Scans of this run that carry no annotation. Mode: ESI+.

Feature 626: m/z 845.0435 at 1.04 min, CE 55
strong (>30%): 159.9981
weak (<5%): 161.0016

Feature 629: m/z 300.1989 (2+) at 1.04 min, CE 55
strong (>30%): 81.0706 84.0814 99.0446 102.0918 123.1171 145.0497 159.0654 202.1076 216.1231
medium (5-30%): 58.0660 86.0970 114.5656 115.0393 143.0942

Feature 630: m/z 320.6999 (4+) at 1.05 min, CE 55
strong (>30%): 99.0446 102.0918 123.1171 143.0943 145.0497 159.0653 202.1076 216.1232 261.1237
medium (5-30%): 114.5655 115.0394 120.0578 212.0170 233.1288

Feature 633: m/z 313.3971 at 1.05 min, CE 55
strong (>30%): 123.1171 145.0497 159.9983 175.9722 202.1075 216.1232
medium (5-30%): 114.5655 115.0394 120.0812 130.0866 143.0942 159.0654 227.1390
weak (<5%): 126.0552

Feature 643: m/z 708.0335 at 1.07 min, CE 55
strong (>30%): 159.9982
weak (<5%): 161.0016

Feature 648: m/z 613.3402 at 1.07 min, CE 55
strong (>30%): 159.9983 613.3411
medium (5-30%): 70.0658 304.8684
weak (<5%): 62.9825 72.0814 243.1212 304.8863 345.4218 412.3886

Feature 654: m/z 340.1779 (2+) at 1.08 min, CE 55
strong (>30%): 70.0658 81.0705 84.0814 99.0445 102.0917 123.1171 145.0498 159.9982 179.0858 202.1073 657.3661
medium (5-30%): 101.0239 176.0136 185.1733

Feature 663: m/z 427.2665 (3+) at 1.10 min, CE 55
strong (>30%): 145.0496 159.9982 202.1075
medium (5-30%): 99.0446 102.0918 114.5654 115.0392 120.0811 123.1171 128.1072 136.0758 143.0942 159.0653 216.1233

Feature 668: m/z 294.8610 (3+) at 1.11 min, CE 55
strong (>30%): 81.0706 84.0814 99.0446 102.0919 123.1172 143.0943 145.0497 159.9983 202.1076 216.1233
medium (5-30%): 114.5655 136.0621 136.0758 159.0654

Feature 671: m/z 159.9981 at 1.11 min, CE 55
strong (>30%): 159.9983
medium (5-30%): 50.0595 65.9609 65.9929 72.8836 81.0164 157.1446

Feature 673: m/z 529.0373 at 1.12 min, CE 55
strong (>30%): 159.9983
medium (5-30%): 70.0659 392.0282
weak (<5%): 161.0017 255.0193 273.0300 295.0122

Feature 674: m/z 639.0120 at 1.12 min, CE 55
strong (>30%): 159.9983
weak (<5%): 161.0016

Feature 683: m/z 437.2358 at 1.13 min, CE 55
strong (>30%): 437.2361
medium (5-30%): 159.9982 203.7636 304.8748
weak (<5%): 54.0369 66.0198 71.0199 84.0815 107.1409 145.0497 176.2144 249.2274 268.2048

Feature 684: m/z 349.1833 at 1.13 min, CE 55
strong (>30%): 349.1835
weak (<5%): 52.0481 65.9438 70.0658 81.0705 84.0813 102.1188 145.0495 206.9393 206.9487 252.2769 273.1985 304.8765 313.3168

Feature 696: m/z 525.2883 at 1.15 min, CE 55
strong (>30%): 525.2885
medium (5-30%): 159.9982
weak (<5%): 66.0620 70.0659 77.9735 179.0855 202.7601 202.7718 258.0352 261.1335 292.2610 304.8672 359.1358 400.4094

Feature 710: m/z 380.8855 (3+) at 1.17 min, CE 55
strong (>30%): 81.0705 84.0814 99.0446 102.0918 110.0717 123.1171 145.0497 159.0655 159.9983 179.0864 180.0893 181.0923 202.1076 241.0401

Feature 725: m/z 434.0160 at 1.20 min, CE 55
strong (>30%): 159.9983
weak (<5%): 161.0016

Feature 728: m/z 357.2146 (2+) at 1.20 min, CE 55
strong (>30%): 81.0706 84.0814 99.0446 102.0918 114.5655 115.0393 123.1171 143.0942 145.0497 159.0654 202.1076 216.1232
medium (5-30%): 58.0660 159.9983

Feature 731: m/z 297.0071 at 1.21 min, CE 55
strong (>30%): 159.9983
medium (5-30%): 176.0135 203.0245 273.0300
weak (<5%): 81.0706 145.0499 205.2387 255.0200

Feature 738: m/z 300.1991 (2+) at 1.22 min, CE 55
strong (>30%): 81.0705 84.0814 86.0971 99.0445 102.0918 123.1171 143.0943 145.0496 159.0653 202.1075
medium (5-30%): 58.0659 114.5655 115.0393 216.1231

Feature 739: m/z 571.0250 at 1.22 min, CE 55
strong (>30%): 159.9983
weak (<5%): 161.0015

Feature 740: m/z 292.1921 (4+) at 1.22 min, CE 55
strong (>30%): 81.0705 84.0814 102.0918 123.1171 143.0943 145.0497 202.1075 213.9826
medium (5-30%): 95.0861 99.0445 114.5655 136.0759 159.0653 216.1231

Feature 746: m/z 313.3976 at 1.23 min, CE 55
strong (>30%): 123.1171 145.0497 202.1076 216.1233
medium (5-30%): 114.5655 120.0810 130.0864 143.0943 159.0654 159.9983 175.9722 218.0356 255.0193 273.0298

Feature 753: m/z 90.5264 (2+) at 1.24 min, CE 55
strong (>30%): 56.9656 65.0394 68.9529 87.0047 113.9641 131.9745
medium (5-30%): 56.6239 60.9491 65.8393 72.0450 72.9379 76.5157 98.5126 116.9722

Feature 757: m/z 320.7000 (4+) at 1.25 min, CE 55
strong (>30%): 99.0446 123.1171 143.0943 145.0497 159.0653 202.1075 216.1232
medium (5-30%): 95.0861 102.0918 114.5655 120.0578 120.0809 179.0855 261.1231

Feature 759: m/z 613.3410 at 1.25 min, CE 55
strong (>30%): 159.9983 613.3400
medium (5-30%): 61.0818 70.0659 151.9895 304.8792 354.1864 360.7314 421.5136 600.1672

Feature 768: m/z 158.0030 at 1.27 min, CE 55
strong (>30%): 78.9977 97.0082 106.9924 125.0028
medium (5-30%): 72.0815 120.0239
weak (<5%): 55.0551 60.9873 70.0659 84.0815 100.0761 130.0082 140.0530 148.0186

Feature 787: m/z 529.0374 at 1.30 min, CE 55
strong (>30%): 159.9983
medium (5-30%): 392.0282
weak (<5%): 70.0659 161.0019 203.8812 255.0189 273.0299 295.0119

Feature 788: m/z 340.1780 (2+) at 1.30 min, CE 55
strong (>30%): 176.0136 204.0086 255.0193 273.0297 300.1137
medium (5-30%): 70.0660 81.0705 86.0972 145.0499 199.0296 202.1077 203.0244 227.0249 241.0404

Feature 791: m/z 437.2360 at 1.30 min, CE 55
strong (>30%): 437.2361
weak (<5%): 74.0423 81.0705 84.0813 130.0653 145.0495 159.9981 176.0134 194.0250 202.1073 255.0186 259.2998 324.1658 345.7268

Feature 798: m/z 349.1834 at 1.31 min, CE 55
strong (>30%): 349.1836
weak (<5%): 56.9656 70.0659 84.0814 99.0446 106.9785 120.0809 176.0133 179.0857 190.0025 193.0697 206.9447 234.1967 286.2736

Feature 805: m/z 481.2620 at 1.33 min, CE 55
strong (>30%): 481.2621
medium (5-30%): 159.9982 176.0137 203.0242 255.0193 273.0299
weak (<5%): 70.0659 178.0777 179.0859 194.0241 206.2170 241.0404 304.8767 348.0769

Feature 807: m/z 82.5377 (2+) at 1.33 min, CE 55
strong (>30%): 55.0551 56.9656 71.0299 80.0351
medium (5-30%): 56.0504 58.6701 67.0424 67.5106 71.5302 72.0286 76.5159 82.5377 100.0247 118.0351

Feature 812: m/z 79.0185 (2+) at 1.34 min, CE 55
strong (>30%): 56.9656 97.0081
medium (5-30%): 53.0394 61.0115 63.9985 67.5106 76.5158 79.0219 95.0498 120.0240
weak (<5%): 60.9872 68.3555 71.2266 74.5944

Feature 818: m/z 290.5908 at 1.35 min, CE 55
strong (>30%): 102.0920 123.1172 143.0944 145.0498 159.9984 202.1076
medium (5-30%): 114.5656 126.0552 159.0656 176.0138 190.0024 216.1235 227.1387 273.0302

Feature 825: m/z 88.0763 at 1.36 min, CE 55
strong (>30%): 88.0763
weak (<5%): 65.9708 65.9958 70.0658 70.8895

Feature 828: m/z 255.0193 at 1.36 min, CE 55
strong (>30%): 176.0135 203.0244
medium (5-30%): 55.0187 78.9977 97.0081 121.0078 139.0183 148.0186 167.1181 194.0242 195.1130 199.0296 231.0194 255.0193

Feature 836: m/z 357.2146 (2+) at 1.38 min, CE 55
strong (>30%): 81.0706 84.0814 99.0446 102.0918 114.5655 115.0393 123.1172 143.0942 145.0497 159.0654 202.1076 216.1234
medium (5-30%): 58.0660 159.9987

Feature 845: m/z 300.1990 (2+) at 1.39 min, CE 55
strong (>30%): 81.0706 84.0814 86.0970 99.0446 102.0919 114.5654 115.0393 123.1172 143.0942 145.0497 159.0654 176.0137 202.1074 216.1230

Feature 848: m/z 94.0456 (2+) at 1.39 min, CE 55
strong (>30%): 67.0550 90.5314 91.0017 91.0547 91.4819 104.9083 121.9580 130.9584 148.9689
medium (5-30%): 53.0395 91.5353 92.5284 100.4870 123.9549

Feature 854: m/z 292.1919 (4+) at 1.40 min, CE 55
strong (>30%): 213.9827 247.9928
medium (5-30%): 81.0706 84.0814 99.0444 102.0918 114.5656 123.1173 136.0757 143.0942 145.0499 195.9724 202.1075 216.1230

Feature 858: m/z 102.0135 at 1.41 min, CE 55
strong (>30%): 97.0081
medium (5-30%): 60.9873 78.9977

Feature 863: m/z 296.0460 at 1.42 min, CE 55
strong (>30%): 176.0136 203.0245 255.0194 273.0300
medium (5-30%): 55.0187 84.0814 97.0081 148.0187 159.9982 194.0243 199.0295 231.0194 296.0462
weak (<5%): 139.0181

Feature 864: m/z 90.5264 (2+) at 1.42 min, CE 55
strong (>30%): 56.9656 68.9528 113.9641
medium (5-30%): 65.0394 67.5107 68.3006 72.9378 76.5158 77.3030 87.0047 108.9587 115.9645 131.9745 154.9900

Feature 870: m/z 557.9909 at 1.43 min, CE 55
strong (>30%): 144.0033 159.9983 250.9465
medium (5-30%): 70.0658 204.8286 289.9700 304.8730 347.9636
weak (<5%): 67.9192 67.9923 76.9614 152.9137 249.9394 467.9538

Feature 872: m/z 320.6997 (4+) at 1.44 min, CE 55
strong (>30%): 99.0446 114.5655 123.1170 143.0943 145.0497 159.0654 202.1078 216.1232 247.9929 291.9826
medium (5-30%): 102.0916 206.8679 261.1234 304.8705

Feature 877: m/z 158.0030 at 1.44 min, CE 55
strong (>30%): 78.9977 97.0081 106.9924 125.0028
medium (5-30%): 120.0239 130.0082
weak (<5%): 148.0187

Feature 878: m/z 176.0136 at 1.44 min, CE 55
strong (>30%): 97.0081 125.0028 176.0136
medium (5-30%): 56.9656 78.9977 84.9604 106.9924 120.0239 121.0079 130.0081 139.0183 148.0187 148.0551 151.0547

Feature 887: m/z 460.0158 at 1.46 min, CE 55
strong (>30%): 159.9983
medium (5-30%): 273.0299 295.0119 392.0283
weak (<5%): 89.0602 159.0652 176.0135 203.0244 255.0192 304.8717

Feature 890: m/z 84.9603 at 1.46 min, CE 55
strong (>30%): 56.9657 84.9604
medium (5-30%): 56.0504 69.0343 69.0707 71.9527
weak (<5%): 58.0659 67.0551

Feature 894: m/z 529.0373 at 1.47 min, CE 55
strong (>30%): 159.9983
medium (5-30%): 295.0117 392.0284
weak (<5%): 70.0659 161.0014 203.9666 255.0195 273.0300

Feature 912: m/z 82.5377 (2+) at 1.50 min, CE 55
strong (>30%): 71.0298
medium (5-30%): 55.0551 56.0504 56.9656 59.5220 62.0248 67.5107 71.5303 72.0287 80.0351 82.5378 100.0249 118.0353
weak (<5%): 76.5158

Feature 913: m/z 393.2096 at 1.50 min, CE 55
strong (>30%): 393.2093
medium (5-30%): 50.0348 56.9657 70.0658 71.0567 84.0814 99.1103 149.0232 182.8189 220.0765 252.8833 271.8058 273.0276 308.3100

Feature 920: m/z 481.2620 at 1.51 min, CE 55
strong (>30%): 481.2623
medium (5-30%): 71.0211 73.9672 82.0119 84.0814 159.9980 176.0140 183.2348 241.0414 273.0297 358.0543 464.9520

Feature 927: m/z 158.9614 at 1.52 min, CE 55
strong (>30%): 78.9977 97.0081 106.9924 125.0028
medium (5-30%): 55.9352 120.0239 148.0187
weak (<5%): 60.9874 72.9379 103.0547 128.9510 130.0081

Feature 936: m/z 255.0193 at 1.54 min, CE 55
strong (>30%): 176.0136 203.0244
medium (5-30%): 55.0187 97.0082 121.0079 125.0711 139.0182 148.0185 167.1181 194.0242 195.1130 199.0296 231.0194 255.0193

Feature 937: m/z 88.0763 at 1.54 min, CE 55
strong (>30%): 88.0763
weak (<5%): 70.0659 71.0135 72.0452

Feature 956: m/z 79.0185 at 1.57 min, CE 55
strong (>30%): 56.9656
medium (5-30%): 60.9873 67.5106 76.5160 79.0219
weak (<5%): 53.0394 58.3729 61.0115 63.9986 71.9218 73.4996 74.9759 77.1344 79.0184

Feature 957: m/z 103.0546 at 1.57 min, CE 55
strong (>30%): 97.0081
medium (5-30%): 60.9873 78.9977
weak (<5%): 95.0497 103.0548

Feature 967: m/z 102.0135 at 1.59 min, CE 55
strong (>30%): 97.0081
medium (5-30%): 60.9873 78.9977

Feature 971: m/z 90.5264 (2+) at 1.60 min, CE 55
strong (>30%): 68.9529 113.9641
medium (5-30%): 56.9656 65.0395 67.5107 71.9303 72.9380 87.0048 115.9645 117.9598 131.9746
weak (<5%): 72.0817 88.0239 116.9722

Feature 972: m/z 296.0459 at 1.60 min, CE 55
strong (>30%): 176.0137 203.0245 255.0201 273.0302
medium (5-30%): 55.0188 84.0813 84.9604 97.0080 136.0617 194.0238 194.9666 199.0296 231.0199 296.0463

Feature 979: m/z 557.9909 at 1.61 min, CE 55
strong (>30%): 144.0035 159.9984 250.9464
medium (5-30%): 55.0187 55.8925 123.8556 137.0166 206.8177 206.8271 289.9705 304.8717 333.6726 471.0138 505.1580

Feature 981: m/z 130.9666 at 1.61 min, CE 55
strong (>30%): 97.0081
medium (5-30%): 60.9873 71.9300 78.9977 120.0239
weak (<5%): 84.0452 86.0971 88.1128 89.9406 102.0137 103.0546 107.9509 125.9614 130.9668

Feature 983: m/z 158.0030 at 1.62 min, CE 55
strong (>30%): 78.9977 97.0082 106.9924 125.0028
medium (5-30%): 120.0239
weak (<5%): 60.9873 72.0815 130.0082 148.0187

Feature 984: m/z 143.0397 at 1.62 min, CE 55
strong (>30%): 78.9978 97.0082 120.0239
medium (5-30%): 60.9874 61.0784 65.9327 65.9536 65.9631 65.9943 81.0846 84.9604 102.0135 138.0342 143.0395

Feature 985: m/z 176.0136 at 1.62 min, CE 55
strong (>30%): 97.0082 106.9925 125.0028 176.0136
medium (5-30%): 78.9977 84.9603 120.0239 121.0079 133.0440 139.0183 148.0187 148.0552 151.0548 166.0654

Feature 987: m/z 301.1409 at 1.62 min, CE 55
strong (>30%): 56.9655 61.0179 61.0295 81.0707 86.0971 102.0919 130.0655 132.9950 139.1117 176.0136 211.8754 244.9489 272.9435 277.9763

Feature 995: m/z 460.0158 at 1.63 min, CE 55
strong (>30%): 159.9982
medium (5-30%): 89.0604 273.0301 392.0275
weak (<5%): 176.0143 209.2280 255.0191 263.9875 286.3048 295.0122 303.0111 304.8773 311.6647 426.7327

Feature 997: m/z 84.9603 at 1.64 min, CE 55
strong (>30%): 56.9656 84.9604
medium (5-30%): 69.0343 71.9526
weak (<5%): 56.0503 67.0550

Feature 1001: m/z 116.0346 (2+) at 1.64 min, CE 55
strong (>30%): 56.0139 60.0088 70.0295 88.0399 116.0346
medium (5-30%): 54.0347 55.0187 60.0452 70.0659 97.0082 203.9591
weak (<5%): 74.9383 92.9486 98.0606

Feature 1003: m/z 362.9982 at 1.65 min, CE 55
strong (>30%): 159.9983
medium (5-30%): 143.1094 185.8880 254.0030 263.9873 304.8707 347.0325 355.3448

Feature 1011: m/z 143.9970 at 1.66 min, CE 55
strong (>30%): 62.9298 78.9976 84.9604 97.0081 120.0237 121.9665
medium (5-30%): 60.9752 60.9869 61.0214 61.0234 99.0446 110.0953 138.0340 139.0176

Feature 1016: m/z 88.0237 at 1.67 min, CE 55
strong (>30%): 67.9525 70.0659

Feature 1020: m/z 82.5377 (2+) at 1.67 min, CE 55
strong (>30%): 56.9656 71.0298 80.0351
medium (5-30%): 55.0551 56.0503 59.5219 62.0247 67.5106 71.5302 72.0286 82.5377 100.0249 118.0354
weak (<5%): 148.9688

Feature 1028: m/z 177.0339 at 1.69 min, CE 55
strong (>30%): 97.0082 125.0028 133.0443 151.0548
medium (5-30%): 78.9977 106.9925 120.0239 121.0080 123.0237 139.0185 148.0185 156.0601 174.0707 177.0342

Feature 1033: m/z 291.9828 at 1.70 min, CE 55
strong (>30%): 247.9928
medium (5-30%): 150.9765 156.9872 166.9715 193.9827 194.9666 291.9830
weak (<5%): 71.0498 136.0761 165.9875 211.9929 220.7969 248.9960 263.9875

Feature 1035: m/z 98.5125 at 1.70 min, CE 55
strong (>30%): 56.9657 68.9529 71.0500
medium (5-30%): 70.0660 72.9378 81.0706 87.0048
weak (<5%): 56.9431 57.0344 67.9525 69.0341 79.0549 81.0342 90.9484

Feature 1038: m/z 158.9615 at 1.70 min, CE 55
strong (>30%): 78.9977 97.0081 106.9924 125.0028
medium (5-30%): 120.0240
weak (<5%): 55.9353 60.9873 72.9379 102.0135 103.0547 128.9511 130.0083 148.0186

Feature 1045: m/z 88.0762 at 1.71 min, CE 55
strong (>30%): 88.0763
weak (<5%): 71.0624 73.9829

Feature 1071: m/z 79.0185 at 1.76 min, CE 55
strong (>30%): 56.9656
medium (5-30%): 58.5054 60.9873 67.5107 76.5158 79.0186
weak (<5%): 63.9986 74.9760 79.0219

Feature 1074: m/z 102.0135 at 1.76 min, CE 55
strong (>30%): 78.9977 97.0081
medium (5-30%): 60.9873

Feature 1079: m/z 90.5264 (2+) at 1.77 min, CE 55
strong (>30%): 56.9656 68.9529 113.9641
medium (5-30%): 65.0394 67.5106 71.9301 72.9380 79.0186 87.0046 115.9644 131.9745
weak (<5%): 58.5054 76.5159 98.5126

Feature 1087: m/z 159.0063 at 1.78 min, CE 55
strong (>30%): 97.0081 106.9924 125.0028
medium (5-30%): 55.9352 78.9977 120.0239 130.0082 148.0186
weak (<5%): 72.9379 128.9510

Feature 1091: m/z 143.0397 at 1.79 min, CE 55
strong (>30%): 78.9978 97.0081 120.0239
medium (5-30%): 60.9873 78.9168 84.9603 102.0134 138.0341

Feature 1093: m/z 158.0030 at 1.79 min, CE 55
strong (>30%): 78.9977 97.0081 106.9924 125.0028
medium (5-30%): 120.0239
weak (<5%): 60.9873 130.0081 148.0187

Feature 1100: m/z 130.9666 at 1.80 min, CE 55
strong (>30%): 97.0081
medium (5-30%): 60.9873 71.9300 78.9977 120.0238
weak (<5%): 88.1128 89.9406 102.0136 103.0549 107.9510 125.9614

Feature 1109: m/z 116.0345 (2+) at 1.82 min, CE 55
strong (>30%): 56.0139 60.0088 70.0295 88.0399 116.0346
medium (5-30%): 54.0347 55.0187 70.0659 74.9383 97.0081 203.9602
weak (<5%): 60.0452 92.9486 98.0606

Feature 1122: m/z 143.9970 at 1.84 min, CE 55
strong (>30%): 62.9299 84.9604 97.0080 120.0239 121.9664
medium (5-30%): 60.9873 64.9905 78.9979 89.9212 138.0346

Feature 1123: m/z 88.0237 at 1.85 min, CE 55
strong (>30%): 70.0660 71.0135

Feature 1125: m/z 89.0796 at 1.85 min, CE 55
strong (>30%): 68.9528 89.0796
medium (5-30%): 60.9585 67.9525 72.0452 72.9379 87.0046
weak (<5%): 70.0659

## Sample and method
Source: Bacteroides fragilis
Acquired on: Thermo Q-Exactive HF
Study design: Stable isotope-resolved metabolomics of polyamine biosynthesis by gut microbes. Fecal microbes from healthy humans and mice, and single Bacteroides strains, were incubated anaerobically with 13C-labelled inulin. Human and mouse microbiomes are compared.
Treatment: 13C-labelled inulin tracer
Material: microbial cells
Method: Fmoc-derivatization-LC-HRMS
Time: 24 h
Strain: ATCC 25285
Study: Investigation of polyamine biosynthesis and metabolism in gut microbiome by stale isotope resolved metabolomics
Accession: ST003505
